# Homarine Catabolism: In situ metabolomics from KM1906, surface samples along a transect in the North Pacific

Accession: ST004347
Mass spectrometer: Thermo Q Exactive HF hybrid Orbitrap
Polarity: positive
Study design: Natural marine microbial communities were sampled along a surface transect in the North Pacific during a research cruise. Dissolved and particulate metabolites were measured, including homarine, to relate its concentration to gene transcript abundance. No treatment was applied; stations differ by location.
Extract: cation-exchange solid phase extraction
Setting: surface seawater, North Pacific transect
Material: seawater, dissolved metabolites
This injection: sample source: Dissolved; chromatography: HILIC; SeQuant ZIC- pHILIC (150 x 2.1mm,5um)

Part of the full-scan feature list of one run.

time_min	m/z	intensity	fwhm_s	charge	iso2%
7.94	113.046	3.4e4	22	-	-
7.94	556.843	1.9e4	48	-	-
7.94	392.961	1.9e4	11	-	-
7.94	142.004	1.6e4	22	-	-
7.94	192.093	1.5e4	19	-	-
7.94	131.163	1.5e4	12	-	-
7.96	115.047	8.1e4	17	-	-
7.96	112.040	3.8e4	18	-	-
7.96	252.080	2.2e4	19	-	-
7.96	239.128	2.1e4	43	-	-
7.96	164.971	1.8e4	12	-	-
7.96	142.086	1.7e4	10	-	-
7.96	101.080	1.6e4	34	-	-
7.97	89.060	1.7e4	45	-	-
7.97	150.128	1.6e4	21	-	-
7.97	234.134	1.5e4	8	-	-
7.97	165.139	1.5e4	24	-	-
7.99	174.124	1.6e4	9	-	-
7.99	114.055	1.6e4	23	-	-
8.00	230.098	3.1e4	12	-	-
8.00	402.885	2.0e4	27	-	-
8.00	262.144	1.9e4	19	-	-
8.02	235.081	6.5e4	191	-	-
8.02	167.057	3.1e4	11	-	-
8.02	216.067	3.0e4	50	-	-
8.02	456.883	2.2e4	60	-	-
8.02	155.118	1.8e4	86	-	-
8.02	342.107	1.6e4	6	-	-
8.04	69.045	4.1e4	14	-	-
8.04	195.088	3.0e4	131	-	-
8.04	202.180	2.1e4	143	-	-
8.04	126.092	2.0e4	34	-	-
8.04	106.066	2.0e4	30	-	-
8.04	144.077	2.0e4	52	-	-
8.04	84.081	1.8e4	39	-	-
8.04	139.112	1.7e4	12	-	-
8.05	96.056	4.8e4	16	-	-
8.05	85.051	4.5e4	13	-	-
8.05	162.985	3.0e4	109	-	-
8.05	708.512	1.9e4	31	-	-
8.05	430.025	1.9e4	46	-	-
8.05	212.165	1.6e4	28	-	-
8.05	147.066	1.5e4	9	-	-
8.07	107.061	3.1e4	13	-	-
8.07	159.077	1.9e4	23	-	-
8.07	357.880	1.7e4	29	-	-
8.07	171.186	1.6e4	13	-	-
8.08	103.087	4.7e4	170	-	-
8.08	141.983	1.9e4	49	-	-
8.08	680.481	1.9e4	29	-	-
8.08	319.055	1.6e4	19	-	-
8.08	145.170	1.6e4	9	-	-
8.10	120.056	3.3e4	19	-	-
8.10	209.119	2.0e4	15	-	-
8.10	122.072	1.5e4	43	-	-
8.11	280.900	1.5e4	28	-	-
8.13	86.036	3.0e4	17	-	-
8.13	416.847	2.9e4	57	-	-
8.13	102.067	1.7e4	80	-	-
8.13	479.865	1.5e4	4	-	-
8.15	396.395	1.8e4	16	-	-
8.15	185.117	1.6e4	8	-	-
8.15	105.070	1.6e4	12	-	-
8.16	144.928	4.9e4	68	-	-
8.16	275.175	1.7e4	10	-	-
8.18	356.881	6.9e4	66	-	-
8.18	473.897	1.8e4	13	-	-
8.18	125.096	1.8e4	14	-	-
8.18	108.045	1.7e4	18	-	-
8.18	229.199	1.6e4	14	-	-
8.18	139.075	1.5e4	26	-	-
8.21	378.863	2.9e4	48	-	-
8.21	438.830	1.6e4	40	-	-
8.22	352.909	1.8e4	18	-	-
8.22	130.051	1.7e4	19	-	-
8.22	227.201	1.5e4	15	-	-
8.24	163.050	8.1e4	17	-	-
8.24	168.946	4.0e4	68	-	-
8.24	230.065	1.7e4	10	-	-
8.25	154.050	6.4e4	17	-	-
8.25	191.128	2.0e4	64	-	-
8.25	111.081	1.9e4	21	-	-
8.25	186.185	1.8e4	55	-	-
8.25	330.264	1.5e4	8	-	-
8.27	151.097	2.4e4	51	-	-
8.27	95.019	1.9e4	49	-	-
8.29	279.903	3.0e4	15	-	-
8.29	68.050	2.1e4	50	-	-
8.29	136.112	2.0e4	57	-	-
8.29	137.984	2.0e4	45	-	-
8.29	106.075	1.7e4	15	-	-
8.29	160.023	1.6e4	12	-	-
8.29	318.028	1.5e4	27	-	-
8.30	185.092	3.0e4	18	-	-
8.30	209.013	2.3e4	31	-	-
8.30	129.077	2.3e4	22	-	-
8.30	198.185	1.8e4	69	-	-
8.30	113.060	1.8e4	11	-	-
8.30	244.264	1.6e4	10	-	-
8.32	193.010	2.5e4	21	-	-
8.33	98.090	1.7e4	10	-	-
8.35	168.066	2.7e4	28	-	-
8.35	109.076	2.2e4	121	-	-
8.35	158.137	1.7e4	7	-	-
8.35	213.160	1.7e4	19	-	-
8.35	196.081	1.6e4	44	-	-
8.35	183.052	1.6e4	13	-	-
8.36	136.076	1.5e4	23	-	-
8.38	207.049	3.1e4	16	-	-
8.38	152.128	2.2e4	55	-	-
8.40	167.922	4.2e4	19	-	-
8.40	152.057	2.7e4	27	-	-
8.40	218.063	2.5e4	23	-	-
8.40	355.934	1.7e4	15	-	-
8.41	147.973	3.2e4	16	-	-
8.41	439.891	2.4e4	17	-	-
8.41	92.071	1.9e4	14	-	-
8.41	251.985	1.7e4	108	-	-
8.41	266.181	1.6e4	8	-	-
8.41	324.217	1.6e4	19	-	-
8.41	164.981	1.5e4	12	-	-
8.43	142.080	4.5e4	17	-	-
8.43	98.091	2.8e4	7	-	-
8.43	170.118	1.7e4	33	-	-
8.43	239.065	1.5e4	12	-	-
8.44	258.118	2.1e4	21	-	-
8.44	138.028	2.1e4	15	-	-
8.44	174.994	1.6e4	21	-	-
8.46	149.971	2.8e4	17	-	-
8.46	126.075	2.0e4	40	-	-
8.46	437.893	1.7e4	14	-	-
8.46	183.102	1.5e4	13	-	-
8.47	337.983	6.3e4	21	-	-
8.47	335.987	4.9e4	18	-	-
8.47	156.051	2.6e4	19	-	-
8.47	360.181	2.5e4	133	-	-
8.47	422.845	2.0e4	21	-	-
8.47	284.295	1.9e4	24	-	-
8.47	227.465	1.7e4	10	-	-
8.47	71.050	1.6e4	18	-	-
8.47	289.249	1.5e4	7	-	-
8.49	154.057	3.5e4	17	-	-
8.49	107.050	2.8e4	33	-	-
8.49	140.871	2.4e4	15	-	-
8.49	200.058	1.9e4	11	-	-
8.49	87.064	1.8e4	52	-	-
8.49	249.185	1.7e4	20	-	-
8.49	178.040	1.6e4	15	-	-
8.49	165.139	1.6e4	8	-	-
8.50	165.924	5.0e4	21	-	-
8.50	318.939	2.1e4	53	-	-
8.50	441.889	1.7e4	9	-	-
8.50	153.127	1.6e4	13	-	-
8.50	212.165	1.5e4	19	-	-
8.50	164.092	1.5e4	21	-	-
8.50	210.930	1.5e4	16	-	-
8.52	73.077	6.4e4	208	-	-
8.52	112.040	2.3e4	18	-	-
8.52	130.123	1.8e4	51	-	-
8.52	170.154	1.7e4	5	-	-
8.52	142.004	1.6e4	26	-	-
8.52	243.958	1.6e4	18	-	-
8.54	132.066	1.8e4	16	-	-
8.54	680.481	1.6e4	27	-	-
8.55	148.097	4.5e4	39	-	-
8.55	114.055	2.4e4	21	-	-
8.55	134.081	1.9e4	31	-	-
8.55	243.055	1.9e4	84	-	-
8.55	366.373	1.8e4	21	-	-
8.57	189.123	2.0e4	33	-	-
8.57	146.081	1.7e4	13	-	-
8.57	241.960	1.7e4	14	-	-
8.58	236.149	8.6e4	16	-	-
8.58	140.034	5.0e4	21	-	-
8.58	142.869	2.2e4	18	-	-
8.58	144.063	2.1e4	20	-	-
8.58	261.144	1.8e4	40	-	-
8.58	139.112	1.7e4	19	-	-
8.60	157.097	2.5e4	79	-	-
8.60	154.086	2.1e4	21	-	-
8.60	432.239	1.8e4	13	-	-
8.61	129.102	1.9e4	58	-	-
8.61	213.160	1.5e4	36	-	-
8.63	244.264	1.7e4	33	-	-
8.64	68.050	1.5e4	22	-	-
8.67	105.034	1.8e4	174	-	-
8.67	332.186	1.7e4	45	-	-
8.67	227.201	1.6e4	21	-	-
8.69	165.058	2.8e4	16	-	-
8.69	166.086	2.1e4	29	-	-
8.69	340.348	1.9e4	73	-	-
8.69	180.102	1.9e4	42	-	-
8.69	282.971	1.8e4	18	-	-
8.69	425.267	1.5e4	6	-	-
8.69	209.013	1.5e4	38	-	-
8.71	140.143	1.9e4	102	-	-
8.72	125.130	3.6e4	16	-	-
8.72	142.086	1.5e4	5	-	-
8.75	97.077	6.9e4	190	-	-
8.75	160.097	4.3e4	21	-	-
